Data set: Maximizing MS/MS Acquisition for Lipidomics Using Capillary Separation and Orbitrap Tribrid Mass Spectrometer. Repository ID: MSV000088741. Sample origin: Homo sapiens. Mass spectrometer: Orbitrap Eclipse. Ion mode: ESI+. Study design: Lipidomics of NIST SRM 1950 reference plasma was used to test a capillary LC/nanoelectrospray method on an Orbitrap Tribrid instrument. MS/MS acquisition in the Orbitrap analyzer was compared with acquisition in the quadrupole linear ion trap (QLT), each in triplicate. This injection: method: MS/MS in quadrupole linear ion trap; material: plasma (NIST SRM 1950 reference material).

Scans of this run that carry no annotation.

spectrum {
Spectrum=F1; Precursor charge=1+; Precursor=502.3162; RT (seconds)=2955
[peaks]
* {73.021, 5}
* {88.113, 100}
* {89.060, 8}
* {119.075, 4}
* {149.149, 8}
* {167.077, 14}
* {221.083, 6}
* {238.970, 5}
* {281.132, 7}
* {298.952, 30}
* {341.239, 4}
* {344.894, 12}
* {358.876, 15}
* {359.274, 5}
* {409.007, 4}
* {414.962, 16}
}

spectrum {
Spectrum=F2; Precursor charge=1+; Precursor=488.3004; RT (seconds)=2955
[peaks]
* {56.982, 11}
* {60.013, 10}
* {86.914, 7}
* {87.930, 7}
* {102.870, 8}
* {119.142, 63}
* {127.137, 23}
* {135.000, 28}
* {175.069, 10}
* {239.193, 7}
* {267.835, 7}
* {320.228, 7}
* {327.235, 100}
* {343.343, 8}
* {366.898, 8}
* {380.460, 13}
* {387.255, 7}
* {471.273, 7}
}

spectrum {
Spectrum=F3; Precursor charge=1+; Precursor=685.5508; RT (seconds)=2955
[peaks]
* {102.078, 5}
* {149.899, 6}
* {167.046, 17}
* {221.078, 7}
* {225.091, 13}
* {239.025, 10}
* {272.288, 5}
* {298.973, 11}
* {326.150, 6}
* {355.129, 10}
* {356.104, 7}
* {358.846, 33}
* {359.989, 20}
* {379.340, 5}
* {428.980, 7}
* {429.976, 18}
* {476.201, 7}
* {570.567, 100}
}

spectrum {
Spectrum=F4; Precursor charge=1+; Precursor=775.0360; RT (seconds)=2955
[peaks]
* {184.057, 12}
* {314.356, 51}
* {315.343, 100}
* {383.833, 14}
* {398.684, 16}
* {425.846, 13}
* {467.798, 15}
* {482.722, 11}
* {483.825, 10}
* {509.810, 51}
* {513.875, 23}
* {525.972, 14}
* {541.915, 30}
* {578.114, 18}
* {591.139, 15}
* {605.042, 10}
* {714.959, 20}
* {715.280, 12}
}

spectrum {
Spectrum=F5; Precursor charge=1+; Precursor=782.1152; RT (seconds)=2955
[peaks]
* {86.068, 5}
* {88.115, 28}
* {184.099, 100}
* {510.930, 7}
* {526.021, 5}
* {553.040, 20}
* {584.941, 7}
}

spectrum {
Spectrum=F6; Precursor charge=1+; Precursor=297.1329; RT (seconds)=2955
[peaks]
* {54.914, 31}
* {56.982, 23}
* {69.037, 6}
* {71.057, 12}
* {73.006, 26}
* {81.001, 17}
* {83.039, 6}
* {91.036, 23}
* {93.076, 10}
* {96.992, 7}
* {111.058, 6}
* {133.082, 5}
* {224.949, 41}
* {225.996, 10}
* {227.031, 100}
* {228.999, 17}
* {280.977, 13}
* {283.078, 13}
}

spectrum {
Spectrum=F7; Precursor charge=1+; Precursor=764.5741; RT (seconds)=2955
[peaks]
* {102.111, 100}
* {103.122, 22}
* {624.677, 7}
* {641.633, 7}
}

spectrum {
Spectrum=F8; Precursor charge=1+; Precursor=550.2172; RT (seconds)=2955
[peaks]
* {221.957, 6}
* {223.114, 5}
* {225.087, 5}
* {227.089, 6}
* {239.019, 8}
* {241.018, 8}
* {356.097, 4}
* {356.666, 13}
* {357.025, 18}
* {383.869, 4}
* {384.757, 100}
* {426.784, 67}
* {468.892, 38}
* {510.917, 22}
}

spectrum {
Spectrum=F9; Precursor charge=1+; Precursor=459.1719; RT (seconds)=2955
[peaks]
* {73.022, 31}
* {102.123, 27}
* {148.998, 87}
* {150.111, 23}
* {158.964, 22}
* {167.035, 56}
* {168.028, 49}
* {221.101, 44}
* {222.066, 58}
* {224.942, 100}
* {225.936, 66}
* {228.023, 22}
* {239.117, 81}
* {240.109, 60}
* {298.968, 39}
* {299.721, 25}
* {300.061, 68}
* {370.078, 28}
}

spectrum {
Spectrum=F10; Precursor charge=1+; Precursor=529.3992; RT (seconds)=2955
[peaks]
* {85.976, 5}
* {102.093, 100}
* {103.054, 26}
* {184.008, 59}
* {511.496, 11}
* {529.396, 44}
}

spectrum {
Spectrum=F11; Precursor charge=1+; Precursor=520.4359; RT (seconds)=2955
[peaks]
* {88.113, 16}
* {102.124, 100}
* {104.116, 24}
* {149.002, 4}
* {167.022, 5}
* {184.081, 54}
* {221.099, 7}
* {264.317, 9}
* {300.006, 6}
* {502.326, 10}
}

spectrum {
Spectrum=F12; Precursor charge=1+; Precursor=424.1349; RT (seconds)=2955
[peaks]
* {56.990, 5}
* {89.053, 11}
* {99.030, 100}
* {101.966, 6}
* {133.072, 9}
* {239.178, 7}
* {282.892, 5}
* {285.721, 5}
* {351.973, 5}
* {352.391, 6}
* {353.825, 41}
* {354.320, 6}
* {364.123, 4}
* {381.721, 11}
* {392.277, 4}
}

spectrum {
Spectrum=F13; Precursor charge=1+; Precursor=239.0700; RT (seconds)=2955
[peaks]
* {44.921, 28}
* {57.042, 34}
* {68.973, 13}
* {73.013, 57}
* {81.067, 14}
* {89.006, 39}
* {91.005, 58}
* {95.093, 19}
* {105.117, 34}
* {107.053, 11}
* {109.002, 17}
* {119.028, 14}
* {121.089, 11}
* {133.065, 19}
* {148.976, 10}
* {165.128, 11}
* {197.151, 18}
* {221.100, 100}
}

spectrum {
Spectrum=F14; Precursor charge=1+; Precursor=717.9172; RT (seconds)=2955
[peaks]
* {88.064, 100}
* {184.005, 29}
* {402.813, 21}
* {428.478, 14}
* {472.043, 16}
* {472.717, 27}
* {484.781, 16}
* {486.756, 22}
* {497.608, 18}
* {497.996, 14}
* {513.869, 23}
* {515.000, 44}
* {518.888, 16}
* {525.819, 55}
* {539.727, 18}
* {540.963, 18}
* {553.804, 20}
* {568.016, 14}
}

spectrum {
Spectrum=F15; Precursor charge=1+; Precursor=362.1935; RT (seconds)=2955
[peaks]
* {69.059, 21}
* {73.959, 18}
* {88.035, 100}
* {99.106, 39}
* {116.053, 17}
* {146.955, 14}
* {182.204, 22}
* {206.231, 18}
* {216.851, 18}
* {220.007, 22}
* {220.796, 18}
* {231.969, 46}
* {283.279, 17}
* {315.995, 17}
* {319.963, 19}
* {334.093, 28}
* {345.101, 27}
* {345.763, 20}
}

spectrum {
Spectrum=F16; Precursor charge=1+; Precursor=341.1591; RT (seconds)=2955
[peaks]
* {55.055, 10}
* {56.952, 23}
* {70.933, 8}
* {73.051, 82}
* {74.039, 40}
* {82.988, 6}
* {85.043, 13}
* {88.053, 12}
* {91.089, 100}
* {92.059, 33}
* {99.055, 92}
* {100.079, 22}
* {122.902, 6}
* {256.162, 6}
* {296.071, 5}
* {314.109, 9}
* {324.171, 8}
* {326.062, 52}
}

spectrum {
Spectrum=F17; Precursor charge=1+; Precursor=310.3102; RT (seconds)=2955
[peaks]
* {55.035, 11}
* {56.954, 30}
* {58.966, 82}
* {68.993, 20}
* {83.005, 20}
* {88.066, 11}
* {97.118, 23}
* {101.040, 100}
* {111.036, 9}
* {121.042, 8}
* {122.996, 25}
* {136.009, 10}
* {152.880, 10}
* {219.270, 7}
* {250.166, 8}
* {265.121, 12}
* {275.251, 13}
* {292.217, 8}
}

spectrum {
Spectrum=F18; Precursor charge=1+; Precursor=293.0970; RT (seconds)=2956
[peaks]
* {57.045, 8}
* {58.964, 13}
* {83.035, 7}
* {85.008, 6}
* {97.072, 6}
* {101.035, 100}
* {123.045, 75}
* {149.006, 16}
* {161.102, 9}
* {177.140, 10}
* {180.906, 10}
* {196.961, 7}
* {205.103, 7}
* {209.227, 9}
* {233.180, 8}
* {236.891, 9}
* {237.228, 6}
* {275.152, 6}
}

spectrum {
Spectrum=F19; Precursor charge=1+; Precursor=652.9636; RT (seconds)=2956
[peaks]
* {83.017, 24}
* {196.965, 12}
* {359.787, 15}
* {381.833, 13}
* {387.815, 20}
* {403.210, 16}
* {422.405, 13}
* {428.804, 16}
* {443.789, 18}
* {466.828, 13}
* {471.738, 32}
* {513.050, 13}
* {513.693, 34}
* {514.035, 26}
* {528.637, 12}
* {555.888, 100}
* {560.858, 12}
* {587.902, 13}
}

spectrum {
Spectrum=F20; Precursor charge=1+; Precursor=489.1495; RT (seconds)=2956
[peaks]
* {73.035, 13}
* {74.062, 31}
* {76.984, 15}
* {104.951, 82}
* {123.026, 83}
* {149.023, 15}
* {166.909, 22}
* {202.212, 31}
* {255.073, 14}
* {284.773, 27}
* {377.055, 14}
* {400.877, 66}
* {401.318, 40}
* {411.131, 70}
* {418.838, 100}
* {419.187, 20}
* {420.829, 22}
* {432.974, 14}
}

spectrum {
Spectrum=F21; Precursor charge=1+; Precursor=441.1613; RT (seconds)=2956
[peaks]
* {59.931, 16}
* {71.019, 8}
* {86.077, 7}
* {88.081, 100}
* {99.084, 83}
* {100.041, 34}
* {102.123, 20}
* {117.063, 20}
* {175.123, 11}
* {210.225, 10}
* {353.105, 33}
* {355.901, 17}
* {356.839, 15}
* {358.128, 8}
* {372.093, 35}
* {399.720, 21}
* {400.166, 9}
* {425.141, 8}
}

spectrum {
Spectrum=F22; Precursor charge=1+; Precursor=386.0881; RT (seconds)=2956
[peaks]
* {72.974, 16}
* {74.034, 15}
* {91.035, 20}
* {98.990, 12}
* {148.998, 19}
* {167.074, 12}
* {167.931, 14}
* {221.054, 15}
* {222.035, 36}
* {225.018, 59}
* {225.995, 67}
* {227.138, 13}
* {238.988, 18}
* {240.089, 35}
* {245.106, 10}
* {295.973, 14}
* {299.962, 16}
* {357.660, 100}
}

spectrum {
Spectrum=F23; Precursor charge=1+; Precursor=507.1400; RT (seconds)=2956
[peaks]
* {102.069, 9}
* {123.028, 91}
* {123.973, 33}
* {141.893, 9}
* {223.828, 7}
* {298.921, 10}
* {348.228, 15}
* {353.953, 52}
* {377.289, 7}
* {380.720, 15}
* {381.726, 100}
* {382.064, 40}
* {406.296, 9}
* {421.819, 9}
* {424.094, 19}
* {426.426, 9}
* {448.652, 8}
* {497.464, 9}
}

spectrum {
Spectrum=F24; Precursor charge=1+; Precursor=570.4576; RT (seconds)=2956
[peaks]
* {66.948, 25}
* {68.988, 50}
* {70.993, 83}
* {78.949, 21}
* {81.034, 56}
* {84.065, 19}
* {85.012, 36}
* {87.958, 20}
* {89.054, 54}
* {95.100, 100}
* {109.066, 52}
* {111.050, 36}
* {121.151, 45}
* {123.098, 56}
* {133.033, 36}
* {135.082, 34}
* {225.045, 31}
* {272.209, 59}
}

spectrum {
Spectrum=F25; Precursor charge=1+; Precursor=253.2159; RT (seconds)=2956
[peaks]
* {56.966, 74}
* {68.960, 38}
* {71.057, 22}
* {81.094, 26}
* {85.077, 27}
* {95.087, 37}
* {97.064, 33}
* {99.000, 86}
* {108.987, 26}
* {123.072, 31}
* {135.145, 20}
* {136.999, 20}
* {141.048, 80}
* {151.043, 24}
* {155.074, 20}
* {179.145, 40}
* {197.101, 100}
* {225.254, 26}
}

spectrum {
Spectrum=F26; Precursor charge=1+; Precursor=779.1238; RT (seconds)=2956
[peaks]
* {88.086, 83}
* {429.782, 31}
* {444.732, 33}
* {471.787, 37}
* {472.109, 34}
* {475.841, 46}
* {486.782, 30}
* {512.837, 53}
* {513.803, 100}
* {514.232, 51}
* {517.843, 68}
* {545.860, 41}
* {550.094, 47}
* {581.966, 78}
* {595.060, 47}
* {608.900, 47}
* {718.859, 73}
* {719.409, 31}
}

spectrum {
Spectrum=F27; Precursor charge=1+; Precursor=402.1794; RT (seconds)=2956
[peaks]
* {72.916, 8}
* {99.106, 100}
* {100.038, 35}
* {149.069, 12}
* {150.008, 7}
* {167.034, 13}
* {171.082, 11}
* {221.121, 14}
* {222.028, 25}
* {225.125, 43}
* {226.075, 51}
* {239.065, 32}
* {240.089, 37}
* {295.143, 10}
* {296.080, 45}
* {300.139, 17}
* {313.878, 8}
* {314.287, 9}
}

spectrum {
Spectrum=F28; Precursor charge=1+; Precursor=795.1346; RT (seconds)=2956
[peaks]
* {86.107, 21}
* {123.120, 15}
* {183.151, 16}
* {183.925, 24}
* {394.931, 15}
* {467.963, 50}
* {482.260, 14}
* {509.592, 15}
* {510.065, 17}
* {523.838, 27}
* {551.196, 16}
* {551.739, 60}
* {552.090, 83}
* {583.049, 21}
* {583.871, 100}
* {584.246, 20}
* {635.407, 16}
* {776.940, 21}
}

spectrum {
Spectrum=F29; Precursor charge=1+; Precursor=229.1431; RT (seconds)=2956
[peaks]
* {54.955, 8}
* {68.919, 15}
* {83.103, 4}
* {100.114, 100}
* {114.056, 11}
* {115.108, 11}
* {151.022, 5}
}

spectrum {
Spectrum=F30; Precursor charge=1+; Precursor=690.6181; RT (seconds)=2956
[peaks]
* {70.968, 7}
* {83.043, 4}
* {109.137, 7}
* {135.065, 7}
* {147.081, 13}
* {161.085, 10}
* {175.110, 8}
* {184.062, 18}
* {193.134, 4}
* {215.086, 5}
* {247.284, 4}
* {259.264, 7}
* {369.365, 100}
* {570.534, 8}
}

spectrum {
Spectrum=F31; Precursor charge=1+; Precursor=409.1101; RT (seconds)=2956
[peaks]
* {57.020, 39}
* {81.113, 22}
* {83.026, 20}
* {101.026, 43}
* {109.029, 19}
* {123.146, 29}
* {144.936, 14}
* {184.050, 33}
* {228.869, 100}
* {270.946, 40}
* {291.259, 17}
* {310.204, 14}
* {352.924, 28}
* {354.715, 37}
* {356.886, 31}
* {363.162, 20}
* {380.902, 16}
* {391.290, 31}
}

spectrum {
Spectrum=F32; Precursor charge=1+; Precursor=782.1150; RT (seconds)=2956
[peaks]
* {88.085, 13}
* {184.067, 100}
* {185.107, 5}
* {554.929, 11}
* {586.861, 6}
}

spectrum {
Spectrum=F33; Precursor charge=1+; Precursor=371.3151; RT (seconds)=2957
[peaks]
* {56.913, 17}
* {72.993, 88}
* {91.042, 65}
* {92.992, 19}
* {101.002, 13}
* {111.107, 32}
* {128.893, 27}
* {129.980, 16}
* {147.107, 16}
* {149.099, 30}
* {268.901, 20}
* {285.020, 49}
* {285.851, 19}
* {286.183, 16}
* {287.073, 100}
* {355.150, 46}
* {357.081, 53}
* {359.765, 30}
}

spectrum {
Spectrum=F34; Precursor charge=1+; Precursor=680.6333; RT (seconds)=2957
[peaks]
* {102.061, 6}
* {389.093, 4}
* {418.821, 4}
* {430.777, 8}
* {472.954, 10}
* {495.268, 9}
* {513.950, 4}
* {514.775, 4}
* {515.109, 5}
* {529.896, 4}
* {551.143, 11}
* {551.464, 12}
* {556.682, 4}
* {607.335, 22}
* {607.800, 7}
* {662.681, 7}
* {663.241, 9}
* {680.630, 100}
}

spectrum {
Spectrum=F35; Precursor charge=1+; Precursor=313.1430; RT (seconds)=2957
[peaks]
* {54.949, 39}
* {56.967, 35}
* {69.041, 25}
* {81.100, 42}
* {91.027, 100}
* {92.071, 49}
* {93.021, 21}
* {121.033, 37}
* {139.079, 95}
* {148.999, 60}
* {150.052, 15}
* {150.942, 13}
* {159.044, 21}
* {185.107, 36}
* {203.148, 90}
* {225.153, 20}
* {226.115, 63}
* {226.998, 26}
}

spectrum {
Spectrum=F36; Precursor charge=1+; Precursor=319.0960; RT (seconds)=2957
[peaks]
* {56.971, 8}
* {75.013, 22}
* {81.002, 13}
* {99.004, 100}
* {105.036, 15}
* {114.078, 13}
* {120.920, 62}
* {122.989, 13}
* {135.128, 8}
* {137.136, 10}
* {149.119, 10}
* {218.997, 13}
* {225.039, 41}
* {241.105, 9}
* {259.069, 10}
* {290.921, 14}
* {301.129, 19}
* {308.710, 10}
}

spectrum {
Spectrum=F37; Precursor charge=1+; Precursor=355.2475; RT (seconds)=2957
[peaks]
* {56.955, 22}
* {57.989, 6}
* {71.028, 9}
* {73.016, 64}
* {74.076, 14}
* {91.065, 54}
* {92.005, 23}
* {94.998, 5}
* {97.022, 4}
* {102.115, 12}
* {121.097, 5}
* {177.020, 5}
* {221.081, 4}
* {249.031, 5}
* {269.001, 6}
* {269.773, 7}
* {285.081, 41}
* {286.024, 100}
}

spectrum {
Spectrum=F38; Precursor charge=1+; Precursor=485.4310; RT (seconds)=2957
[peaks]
* {58.988, 64}
* {88.072, 6}
* {95.070, 4}
* {100.032, 5}
* {102.117, 100}
* {145.081, 4}
* {199.199, 4}
* {201.767, 4}
* {202.204, 16}
* {357.146, 7}
* {357.906, 13}
* {372.934, 4}
* {373.863, 18}
* {399.244, 5}
* {401.699, 21}
* {402.125, 6}
* {411.134, 5}
* {467.527, 7}
}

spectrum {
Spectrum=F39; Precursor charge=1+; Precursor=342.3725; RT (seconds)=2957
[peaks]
* {57.012, 100}
* {58.046, 18}
* {69.001, 21}
* {71.004, 42}
* {73.043, 68}
* {73.896, 28}
* {83.045, 20}
* {85.057, 65}
* {91.058, 58}
* {95.908, 22}
* {100.067, 36}
* {199.054, 20}
* {200.067, 20}
* {211.033, 19}
* {259.301, 19}
* {314.368, 21}
* {323.976, 20}
* {325.831, 28}
}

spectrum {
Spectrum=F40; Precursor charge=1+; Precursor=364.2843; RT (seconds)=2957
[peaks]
* {57.001, 13}
* {88.119, 100}
* {89.968, 4}
* {95.073, 4}
* {103.091, 8}
* {149.002, 30}
* {149.930, 17}
* {151.066, 5}
}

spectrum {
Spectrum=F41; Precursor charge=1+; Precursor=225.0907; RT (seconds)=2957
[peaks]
* {54.952, 100}
* {72.914, 18}
* {83.021, 52}
}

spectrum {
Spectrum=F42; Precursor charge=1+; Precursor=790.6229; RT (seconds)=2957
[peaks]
* {85.963, 4}
* {120.943, 5}
* {184.133, 100}
* {185.036, 12}
* {186.136, 11}
}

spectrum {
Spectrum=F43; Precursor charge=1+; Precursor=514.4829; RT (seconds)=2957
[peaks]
* {88.101, 100}
* {89.081, 21}
* {102.107, 4}
* {385.733, 7}
* {399.787, 10}
}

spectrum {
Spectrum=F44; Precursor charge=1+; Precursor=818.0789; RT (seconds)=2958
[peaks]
* {183.924, 100}
* {185.115, 18}
* {259.178, 20}
* {355.193, 40}
* {384.678, 29}
* {385.028, 36}
* {399.863, 47}
* {426.764, 23}
* {510.920, 69}
* {525.962, 46}
* {526.896, 22}
* {527.338, 17}
* {528.394, 27}
* {537.839, 18}
* {552.949, 80}
* {563.516, 18}
* {569.193, 18}
* {585.118, 25}
}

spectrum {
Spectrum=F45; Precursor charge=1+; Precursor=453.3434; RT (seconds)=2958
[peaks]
* {88.099, 12}
* {97.123, 5}
* {100.073, 7}
* {102.109, 60}
* {163.055, 5}
* {209.204, 23}
* {210.235, 27}
* {222.243, 4}
* {226.074, 9}
* {236.075, 4}
* {307.034, 5}
* {334.166, 5}
* {336.082, 8}
* {384.083, 7}
* {411.051, 8}
* {417.776, 5}
* {435.300, 100}
}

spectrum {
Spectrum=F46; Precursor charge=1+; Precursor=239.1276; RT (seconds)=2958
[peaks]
* {57.064, 15}
* {59.001, 9}
* {66.904, 9}
* {68.955, 8}
* {73.004, 21}
* {81.071, 14}
* {89.026, 21}
* {91.048, 87}
* {94.963, 14}
* {105.021, 32}
* {109.118, 13}
* {119.072, 8}
* {123.043, 10}
* {133.052, 21}
* {135.113, 7}
* {183.008, 8}
* {211.015, 9}
* {221.057, 100}
}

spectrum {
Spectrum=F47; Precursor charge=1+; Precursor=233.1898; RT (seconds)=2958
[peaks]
* {54.999, 19}
* {56.960, 100}
* {58.981, 36}
* {95.066, 23}
* {104.942, 25}
* {107.062, 22}
* {131.000, 19}
* {135.085, 29}
* {149.161, 20}
* {159.077, 17}
* {173.023, 25}
* {175.081, 17}
* {177.102, 42}
* {177.989, 19}
* {187.038, 27}
* {191.061, 29}
* {204.965, 16}
* {215.232, 36}
}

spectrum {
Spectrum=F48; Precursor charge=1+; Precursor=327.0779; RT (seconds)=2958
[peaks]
* {56.986, 5}
* {73.017, 7}
* {90.937, 9}
* {98.974, 15}
* {102.056, 8}
* {152.928, 5}
* {154.023, 6}
* {221.084, 88}
* {225.085, 33}
* {227.164, 5}
* {232.907, 4}
* {233.767, 5}
* {238.210, 9}
* {239.027, 100}
}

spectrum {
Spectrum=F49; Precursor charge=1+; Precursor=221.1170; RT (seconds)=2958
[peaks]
* {57.012, 6}
* {73.001, 99}
* {73.998, 60}
* {91.093, 100}
* {91.987, 61}
* {95.087, 7}
* {95.985, 7}
* {106.067, 5}
* {134.064, 6}
* {162.091, 11}
* {180.052, 15}
}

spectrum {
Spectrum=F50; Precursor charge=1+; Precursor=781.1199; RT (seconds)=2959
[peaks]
* {86.037, 24}
* {102.109, 15}
* {146.936, 18}
* {184.073, 53}
* {383.945, 18}
* {467.399, 22}
* {467.836, 39}
* {509.845, 53}
* {524.947, 45}
* {552.072, 100}
* {556.899, 30}
* {576.593, 14}
* {583.838, 27}
* {598.240, 24}
* {598.597, 14}
* {657.152, 13}
* {722.452, 30}
* {752.802, 22}
}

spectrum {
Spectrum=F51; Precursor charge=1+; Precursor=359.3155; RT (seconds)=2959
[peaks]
* {54.929, 8}
* {56.901, 14}
* {71.084, 12}
* {73.087, 8}
* {81.115, 13}
* {82.963, 5}
* {85.121, 9}
* {91.067, 5}
* {95.117, 9}
* {97.013, 10}
* {99.078, 100}
* {100.081, 58}
* {109.120, 7}
* {137.118, 5}
* {177.068, 8}
* {268.931, 6}
* {270.107, 18}
* {341.147, 13}
}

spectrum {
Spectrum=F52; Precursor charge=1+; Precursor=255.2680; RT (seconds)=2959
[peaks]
* {54.918, 29}
* {57.035, 100}
* {68.983, 58}
* {71.028, 22}
* {80.972, 17}
* {83.062, 55}
* {95.065, 24}
* {97.064, 23}
* {98.901, 21}
* {107.124, 27}
* {111.086, 22}
* {114.073, 29}
* {121.150, 21}
* {135.040, 17}
* {141.992, 30}
* {148.950, 22}
* {194.986, 18}
* {199.191, 31}
}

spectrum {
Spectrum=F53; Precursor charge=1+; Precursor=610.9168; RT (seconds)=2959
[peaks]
* {72.997, 13}
* {90.990, 13}
* {238.975, 27}
* {239.988, 11}
* {285.087, 26}
* {285.871, 13}
* {298.835, 11}
* {299.220, 13}
* {299.766, 26}
* {355.087, 59}
* {355.893, 100}
* {356.220, 78}
* {384.880, 16}
* {416.165, 18}
* {418.736, 11}
* {468.833, 15}
* {510.804, 12}
* {542.935, 14}
}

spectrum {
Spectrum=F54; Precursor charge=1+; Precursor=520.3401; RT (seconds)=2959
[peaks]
* {86.112, 6}
* {102.108, 100}
* {104.139, 41}
* {184.168, 62}
* {264.140, 5}
* {282.044, 5}
* {299.208, 5}
* {299.920, 15}
* {344.869, 4}
* {382.267, 6}
* {502.452, 15}
}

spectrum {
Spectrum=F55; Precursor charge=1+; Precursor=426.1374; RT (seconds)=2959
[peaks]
* {58.998, 5}
* {88.061, 8}
* {101.035, 21}
* {229.032, 25}
* {271.053, 21}
* {285.143, 5}
* {348.915, 7}
* {349.226, 4}
* {354.858, 9}
* {355.753, 100}
* {383.983, 18}
}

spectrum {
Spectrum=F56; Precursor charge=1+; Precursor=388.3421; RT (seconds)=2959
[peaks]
* {57.015, 12}
* {72.936, 7}
* {82.942, 4}
* {91.061, 14}
* {101.105, 24}
* {102.107, 5}
* {111.082, 47}
* {129.134, 100}
* {147.025, 49}
* {149.033, 6}
* {225.238, 6}
* {226.107, 6}
* {227.067, 13}
* {228.027, 7}
* {229.988, 5}
* {239.086, 4}
* {285.031, 11}
* {355.209, 17}
}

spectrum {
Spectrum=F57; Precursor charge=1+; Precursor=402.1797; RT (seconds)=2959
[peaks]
* {71.009, 53}
* {85.011, 33}
* {123.065, 32}
* {149.017, 89}
* {222.018, 52}
* {223.135, 39}
* {224.078, 36}
* {225.925, 32}
* {227.043, 70}
* {228.074, 100}
* {239.145, 36}
* {240.120, 33}
* {241.160, 91}
* {242.126, 43}
* {296.208, 27}
* {296.932, 52}
* {297.883, 39}
* {298.208, 29}
}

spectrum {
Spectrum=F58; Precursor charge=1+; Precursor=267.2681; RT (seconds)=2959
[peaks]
* {54.948, 13}
* {57.016, 100}
* {69.036, 21}
* {81.091, 12}
* {82.990, 15}
* {85.035, 17}
* {95.083, 29}
* {97.113, 21}
* {98.998, 27}
* {100.985, 14}
* {105.037, 12}
* {109.046, 37}
* {120.971, 16}
* {123.036, 26}
* {133.063, 16}
* {149.022, 28}
* {151.139, 15}
* {189.169, 13}
}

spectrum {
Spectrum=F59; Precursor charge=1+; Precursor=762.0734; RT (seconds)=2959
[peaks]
* {88.070, 34}
* {102.118, 100}
* {123.043, 8}
* {125.028, 7}
* {184.026, 56}
* {185.035, 13}
* {202.126, 10}
* {228.956, 6}
* {301.060, 8}
* {302.956, 8}
* {404.824, 6}
* {417.256, 6}
* {431.139, 7}
* {449.769, 6}
* {472.665, 7}
* {619.330, 8}
* {620.947, 9}
* {648.114, 7}
}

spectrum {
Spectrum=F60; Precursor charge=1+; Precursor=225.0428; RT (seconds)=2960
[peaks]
* {54.920, 100}
* {72.949, 23}
* {83.053, 55}
}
